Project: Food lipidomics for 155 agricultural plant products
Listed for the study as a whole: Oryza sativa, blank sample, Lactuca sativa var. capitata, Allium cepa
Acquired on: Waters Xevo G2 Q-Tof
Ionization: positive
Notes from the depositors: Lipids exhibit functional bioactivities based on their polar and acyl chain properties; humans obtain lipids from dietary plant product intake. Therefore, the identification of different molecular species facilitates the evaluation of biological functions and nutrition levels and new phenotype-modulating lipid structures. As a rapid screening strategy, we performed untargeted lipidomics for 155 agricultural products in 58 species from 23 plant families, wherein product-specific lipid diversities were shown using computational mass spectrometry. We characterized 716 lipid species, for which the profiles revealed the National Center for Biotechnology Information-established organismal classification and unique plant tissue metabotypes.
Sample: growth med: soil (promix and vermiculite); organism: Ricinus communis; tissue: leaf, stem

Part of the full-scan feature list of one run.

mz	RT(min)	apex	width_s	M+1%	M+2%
427.375	10.28	6.8e2	2	-	-
301.212	10.28	5.9e2	2	-	-
982.837	10.28	3.0e2	3	-	-
871.576	10.29	1.0e3	5	52	-
171.150	10.29	4.2e2	4	-	-
960.888	10.29	4.0e2	2	-	-
1089.938	10.29	3.7e2	1	-	-
207.159	10.29	3.1e2	2	-	-
1515.445	10.29	8.6e2	2	-	-
409.385	10.29	6.9e2	5	-	-
991.916	10.29	3.5e2	5	-	-
198.160	10.29	3.2e2	2	-	-
887.831	10.30	8.8e2	2	-	-
939.840	10.30	6.0e2	2	-	-
688.490	10.30	3.1e2	4	-	-
1011.931	10.30	3.5e2	4	-	-
167.034	10.31	5.4e2	10	-	-
114.093	10.31	4.0e2	3	-	-
111.094	10.31	8.5e2	7	-	-
934.879	10.31	5.7e2	3	90	-
939.873	10.31	3.5e2	2	-	-
972.892	10.31	7.8e2	6	-	-
183.149	10.31	6.3e2	2	-	-
537.436	10.31	4.6e2	2	-	-
712.489	10.31	3.4e2	2	-	-
536.436	10.33	6.0e2	3	-	-
171.155	10.33	4.2e2	3	-	-
758.578	10.33	3.6e2	3	-	-
1049.922	10.33	3.0e2	2	-	-
871.571	10.34	1.2e3	6	-	-
149.026	10.34	8.9e2	15	-	-
795.772	10.34	4.3e2	1	-	-
118.089	10.34	3.3e2	2	-	-
391.284	10.34	2.0e3	58	-	-
979.898	10.34	3.1e2	3	-	-
170.131	10.34	1.4e3	7	-	-
190.960	10.34	8.3e2	11	-	-
207.158	10.34	6.5e2	2	-	-
219.175	10.34	4.6e2	2	-	-
409.377	10.34	3.2e2	2	-	-
